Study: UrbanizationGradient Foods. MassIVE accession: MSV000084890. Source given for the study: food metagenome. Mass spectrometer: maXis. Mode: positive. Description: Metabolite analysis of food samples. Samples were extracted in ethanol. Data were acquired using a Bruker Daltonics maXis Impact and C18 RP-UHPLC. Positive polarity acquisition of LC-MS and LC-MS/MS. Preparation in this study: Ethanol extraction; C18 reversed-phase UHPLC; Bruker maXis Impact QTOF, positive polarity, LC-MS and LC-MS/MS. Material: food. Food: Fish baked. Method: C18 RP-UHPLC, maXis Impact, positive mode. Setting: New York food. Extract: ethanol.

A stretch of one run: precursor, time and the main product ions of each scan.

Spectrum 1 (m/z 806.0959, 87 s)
(185.0788, 71)
(186.0829, 7)
(622.0231, 4)
(644.0096, 100)
(645.0133, 12)

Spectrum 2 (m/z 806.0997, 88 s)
(185.0777, 91)
(186.0830, 6)
(644.0132, 100)
(645.0134, 12)

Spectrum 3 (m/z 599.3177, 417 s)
(98.9852, 5)
(155.0091, 15)
(173.0205, 4)
(261.0406, 4)
(265.2547, 7)
(339.2892, 100)
(340.2929, 28)

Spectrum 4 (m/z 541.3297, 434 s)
(86.0974, 5)
(104.1078, 28)
(146.9804, 14)
(184.0730, 9)
(339.2897, 11)
(340.2882, 4)
(485.2648, 100)
(486.2682, 19)
(504.3524, 4)
(539.3229, 11)

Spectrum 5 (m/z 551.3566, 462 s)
(184.0733, 64)
(185.0744, 6)
(325.2353, 6)
(551.3541, 100)

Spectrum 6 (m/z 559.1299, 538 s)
(223.0625, 6)
(224.0662, 3)
(225.0577, 7)
(226.0453, 3)
(227.0401, 4)
(287.0052, 4)
(299.0614, 9)
(300.0626, 6)
(301.0604, 9)
(355.0696, 3)
(356.0712, 4)
(357.0670, 12)
(358.0723, 3)
(559.1312, 100)

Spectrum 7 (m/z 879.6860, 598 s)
(283.9984, 4)
(305.9810, 40)
(306.9828, 5)
(451.3400, 100)
(452.3408, 20)

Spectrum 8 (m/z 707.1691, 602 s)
(184.0712, 7)
(223.0617, 9)
(225.0500, 5)
(285.0082, 6)
(299.0612, 10)
(300.0591, 5)
(301.0608, 9)
(355.0709, 13)
(356.0692, 12)
(357.0677, 16)
(359.0305, 6)
(360.0285, 4)
(361.0285, 7)
(707.1690, 100)

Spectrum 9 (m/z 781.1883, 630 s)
(184.0728, 100)
(223.0628, 8)
(285.0104, 7)
(299.0626, 14)
(300.0628, 8)
(301.0598, 6)
(355.0699, 21)
(356.0696, 17)
(357.0697, 20)
(359.0301, 8)
(360.0291, 7)
(361.0288, 8)
(373.0965, 6)
(781.1888, 96)

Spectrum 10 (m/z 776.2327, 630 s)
(184.0721, 15)
(223.0624, 27)
(225.0428, 11)
(285.0089, 17)
(299.0598, 53)
(300.0635, 15)
(355.0702, 100)
(356.0712, 36)
(357.0680, 22)
(359.0279, 40)
(360.0281, 13)
(371.1010, 30)
(372.1005, 12)
(429.0891, 22)

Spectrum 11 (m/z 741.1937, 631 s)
(149.0447, 27)
(167.0549, 29)
(184.0724, 82)
(225.0405, 28)
(239.0948, 27)
(299.0603, 100)
(300.0610, 26)
(344.9774, 20)
(355.0668, 18)
(359.0282, 58)
(360.0263, 26)
(415.0338, 22)
(571.4720, 40)
(572.4797, 17)

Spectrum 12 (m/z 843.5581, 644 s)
(475.2883, 7)
(843.5580, 100)

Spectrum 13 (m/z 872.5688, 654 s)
(87.0455, 3)
(475.2858, 4)
(507.4092, 6)
(533.4200, 24)
(534.4201, 8)
(535.4323, 3)
(547.3952, 3)
(591.3708, 3)
(707.4576, 4)
(869.7262, 10)
(870.0989, 3)
(870.6097, 3)
(870.7305, 9)
(872.5784, 100)

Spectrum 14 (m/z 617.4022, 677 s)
(321.2036, 10)
(393.9705, 10)
(439.3750, 26)
(455.9839, 12)
(461.3572, 9)
(475.9952, 9)
(477.9852, 23)
(540.0057, 43)
(549.4152, 100)
(550.4155, 49)
(551.4170, 12)

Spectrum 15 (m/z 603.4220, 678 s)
(321.1990, 5)
(535.4343, 100)
(536.4367, 28)
(549.4113, 7)
(601.4468, 21)
(601.5265, 10)

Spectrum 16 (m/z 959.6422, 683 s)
(417.2555, 3)
(649.4099, 3)
(707.4675, 5)
(765.4985, 4)
(789.4701, 3)
(957.6716, 3)
(959.6415, 100)

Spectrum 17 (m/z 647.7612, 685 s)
(87.0420, 5)
(264.2697, 24)
(265.2799, 9)
(282.2750, 5)
(535.4361, 5)
(587.4595, 5)
(632.1110, 8)
(632.7612, 5)
(647.7560, 100)

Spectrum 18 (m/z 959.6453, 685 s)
(475.2914, 4)
(533.3242, 3)
(649.4172, 5)
(707.4525, 4)
(765.4995, 3)
(766.5024, 3)
(790.4647, 3)
(957.6675, 5)
(959.6397, 100)

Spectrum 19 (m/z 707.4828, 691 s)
(495.2718, 5)
(551.3314, 5)
(639.4958, 100)
(640.5005, 44)
(641.5051, 11)
(663.4520, 4)

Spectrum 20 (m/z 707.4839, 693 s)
(495.2672, 8)
(551.3297, 12)
(607.3868, 6)
(639.4167, 7)
(639.4952, 100)
(640.4966, 56)
(641.5002, 11)
(663.4519, 9)
(705.4652, 5)

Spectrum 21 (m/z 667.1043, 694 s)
(651.7692, 6)
(667.1046, 100)

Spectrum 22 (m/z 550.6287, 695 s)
(298.3434, 4)
(550.6292, 100)

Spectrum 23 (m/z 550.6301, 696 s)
(298.3474, 4)
(550.6299, 100)

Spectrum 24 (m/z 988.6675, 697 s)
(417.2490, 4)
(475.2878, 3)
(649.4134, 4)
(707.4534, 4)
(765.4917, 4)
(986.1949, 3)
(986.6904, 6)
(988.6675, 100)

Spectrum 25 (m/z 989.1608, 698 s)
(200.1233, 5)
(591.3704, 4)
(592.3801, 4)
(765.5157, 4)
(986.1783, 4)
(989.1649, 100)

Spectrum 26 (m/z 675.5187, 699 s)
(135.1158, 3)
(293.2060, 15)
(321.2369, 11)
(355.2853, 6)
(383.3159, 10)
(405.3083, 3)
(419.2737, 8)
(447.3044, 4)
(565.4906, 3)
(567.4981, 4)
(587.4663, 9)
(588.4736, 5)
(673.5347, 7)
(675.5197, 100)

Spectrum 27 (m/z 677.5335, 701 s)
(265.1762, 5)
(293.2090, 9)
(295.2206, 8)
(321.2402, 14)
(383.3083, 5)
(420.2794, 5)
(421.2945, 9)
(587.4686, 13)
(589.4865, 7)
(674.5443, 11)
(675.5226, 100)
(677.5336, 87)

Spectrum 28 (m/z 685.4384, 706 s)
(670.7919, 1)
(685.4383, 100)

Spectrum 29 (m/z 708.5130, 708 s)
(439.2053, 12)
(495.2657, 63)
(496.2716, 21)
(551.3304, 84)
(552.3333, 31)
(553.3318, 6)
(577.4482, 5)
(607.3907, 100)
(608.3958, 41)
(609.3955, 8)
(663.4554, 78)
(664.4583, 40)
(665.4600, 7)

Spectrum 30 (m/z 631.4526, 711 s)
(90.9764, 4)
(563.4659, 100)
(564.4703, 38)
(565.4728, 6)
(629.4775, 12)

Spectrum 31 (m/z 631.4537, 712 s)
(90.9761, 8)
(327.2532, 5)
(563.4670, 100)
(564.4705, 36)
(565.4729, 9)
(629.4750, 45)

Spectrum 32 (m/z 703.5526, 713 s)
(293.2102, 7)
(319.2217, 8)
(495.2691, 13)
(551.3263, 9)
(563.4705, 7)
(564.4677, 12)
(589.4858, 6)
(607.3893, 14)
(613.4998, 6)
(615.4997, 6)
(663.4636, 10)
(701.4224, 6)
(701.5394, 59)
(703.5487, 100)

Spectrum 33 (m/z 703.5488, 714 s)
(319.2187, 5)
(321.2382, 5)
(383.3143, 7)
(447.3064, 12)
(495.2640, 4)
(551.3316, 9)
(564.4723, 4)
(589.4863, 6)
(607.3884, 8)
(613.4855, 4)
(615.4907, 5)
(663.4473, 6)
(701.5322, 45)
(703.5505, 100)

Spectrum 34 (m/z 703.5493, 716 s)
(321.2487, 5)
(383.3156, 4)
(447.3044, 6)
(495.2675, 5)
(551.3270, 9)
(559.5179, 3)
(607.3954, 5)
(615.5007, 8)
(616.4901, 3)
(663.4655, 3)
(701.4083, 4)
(701.4805, 4)
(701.5357, 32)
(703.5501, 100)

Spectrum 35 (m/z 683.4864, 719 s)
(90.9771, 5)
(551.3435, 5)
(615.4982, 100)
(616.5001, 44)
(617.5042, 7)

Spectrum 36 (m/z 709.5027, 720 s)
(90.9759, 6)
(495.2691, 14)
(551.3369, 13)
(607.3950, 12)
(608.3898, 7)
(641.5135, 100)
(642.5159, 43)
(643.5188, 9)
(663.4589, 8)
(664.4604, 6)
(705.8013, 18)
(706.1366, 35)
(706.4686, 28)
(706.8015, 11)

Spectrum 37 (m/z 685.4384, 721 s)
(615.4959, 60)
(616.4997, 22)
(617.4879, 4)
(682.5148, 7)
(685.4378, 100)

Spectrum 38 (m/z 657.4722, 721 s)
(90.9776, 6)
(355.2874, 8)
(377.2704, 5)
(589.4807, 100)
(590.4872, 35)
(591.4566, 18)
(592.4644, 5)
(655.4910, 35)

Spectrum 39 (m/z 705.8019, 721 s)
(475.2993, 5)
(481.3048, 5)
(495.2702, 16)
(551.3346, 15)
(589.4791, 4)
(607.3920, 16)
(641.5146, 69)
(642.5188, 25)
(663.4551, 14)
(690.1351, 4)
(690.8055, 7)
(702.5344, 10)
(703.5485, 27)
(705.8012, 100)

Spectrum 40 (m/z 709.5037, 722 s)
(495.2700, 13)
(496.2705, 6)
(551.3325, 15)
(607.3870, 18)
(608.3985, 8)
(641.5121, 100)
(642.5163, 48)
(643.5190, 12)
(663.4552, 21)
(664.4539, 8)
(705.8004, 34)
(706.1335, 54)
(706.4711, 28)
(706.7975, 9)

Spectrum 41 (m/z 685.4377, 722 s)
(615.4968, 64)
(616.4998, 24)
(617.4672, 8)
(683.4464, 9)
(685.4396, 100)

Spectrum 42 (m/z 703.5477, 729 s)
(293.2100, 3)
(321.2383, 20)
(322.2414, 3)
(383.3151, 8)
(447.3094, 9)
(448.3188, 4)
(495.2723, 6)
(551.3329, 5)
(587.4579, 3)
(615.4938, 6)
(641.5114, 4)
(690.4702, 5)
(701.5378, 4)
(703.5515, 100)

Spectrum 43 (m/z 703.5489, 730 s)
(293.2146, 4)
(321.2390, 13)
(383.3188, 7)
(447.3101, 9)
(578.4760, 4)
(587.4633, 7)
(607.4001, 5)
(615.4983, 12)
(616.5057, 5)
(663.4638, 4)
(690.7906, 4)
(701.4685, 6)
(701.5278, 7)
(703.5526, 100)

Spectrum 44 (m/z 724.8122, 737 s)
(411.3505, 5)
(423.2592, 5)
(452.2942, 5)
(452.7900, 5)
(641.5132, 5)
(661.5376, 9)
(685.4374, 50)
(686.4371, 29)
(709.4690, 13)
(709.8167, 7)
(710.1451, 7)
(724.8116, 100)

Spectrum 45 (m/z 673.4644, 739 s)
(327.2487, 6)
(355.2801, 7)
(411.3485, 9)
(439.3816, 9)
(461.3657, 6)
(467.4136, 7)
(603.4987, 9)
(605.4769, 100)
(606.4831, 48)
(607.4875, 10)

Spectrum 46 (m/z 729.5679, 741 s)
(321.2406, 17)
(577.4803, 6)
(605.4791, 14)
(661.5336, 17)
(662.5463, 7)
(685.4377, 48)
(686.4399, 27)
(687.4500, 9)
(725.8167, 13)
(726.1570, 10)
(726.4655, 7)
(727.4773, 9)
(727.9745, 9)
(729.5649, 100)

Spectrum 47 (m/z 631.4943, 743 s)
(327.2571, 8)
(349.2386, 11)
(381.3017, 4)
(437.3686, 8)
(459.3492, 3)
(493.4329, 8)
(494.4290, 5)
(515.4153, 7)
(631.4930, 100)

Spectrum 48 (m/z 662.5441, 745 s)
(383.3130, 39)
(384.3237, 20)
(405.2690, 13)
(405.3012, 24)
(551.5049, 26)
(573.4864, 29)
(605.4747, 47)
(606.4734, 18)
(662.5413, 100)

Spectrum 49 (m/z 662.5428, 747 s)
(383.3195, 54)
(384.3180, 13)
(405.2947, 21)
(551.5057, 26)
(573.4931, 19)
(605.4727, 26)
(662.5407, 100)

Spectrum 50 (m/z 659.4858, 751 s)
(90.9752, 6)
(355.2813, 9)
(383.3175, 14)
(405.3096, 4)
(547.4712, 8)
(547.5198, 4)
(551.5077, 5)
(569.4727, 5)
(570.4457, 5)
(591.4989, 100)
(592.4990, 46)
(593.5051, 9)
(657.5103, 90)

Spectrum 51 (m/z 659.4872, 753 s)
(355.2880, 6)
(383.3229, 4)
(407.3223, 5)
(547.4713, 5)
(591.4977, 100)
(592.5017, 40)
(593.5052, 11)
(657.5072, 64)

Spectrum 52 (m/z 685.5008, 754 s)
(617.5124, 100)
(618.5153, 43)
(619.5168, 13)
(683.4408, 4)
(683.5269, 9)

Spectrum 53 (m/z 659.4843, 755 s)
(90.9752, 6)
(355.2916, 6)
(547.4749, 9)
(569.4524, 7)
(591.4972, 100)
(592.4994, 28)
(593.5021, 10)
(657.5073, 52)

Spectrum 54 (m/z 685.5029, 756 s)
(327.2270, 5)
(617.5128, 100)
(618.5151, 52)
(619.5175, 9)
(683.5316, 6)

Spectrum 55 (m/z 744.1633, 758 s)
(729.1578, 9)
(744.1619, 100)

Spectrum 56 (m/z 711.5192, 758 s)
(607.3882, 4)
(643.5296, 100)
(644.5288, 39)
(645.5430, 9)
(709.5404, 12)

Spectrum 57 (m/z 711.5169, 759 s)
(495.2629, 7)
(607.3951, 4)
(643.5300, 100)
(644.5314, 51)
(645.5318, 12)
(663.4622, 7)
(709.5255, 4)

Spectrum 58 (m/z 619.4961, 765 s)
(391.2862, 13)
(475.9931, 21)
(477.9948, 23)
(540.0060, 30)
(558.0072, 18)
(617.4415, 11)
(617.5079, 75)
(619.4932, 100)

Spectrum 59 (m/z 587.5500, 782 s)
(587.4150, 1)
(587.5498, 100)

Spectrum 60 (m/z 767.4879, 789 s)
(158.9625, 14)
(184.0735, 31)
(195.0018, 100)
(226.9506, 63)
(341.3041, 11)
(362.9236, 10)
(430.9123, 10)
(573.4886, 19)
(574.4903, 10)
(595.4738, 10)
(623.5070, 9)
(627.5374, 44)
(628.5428, 14)
(767.4878, 29)
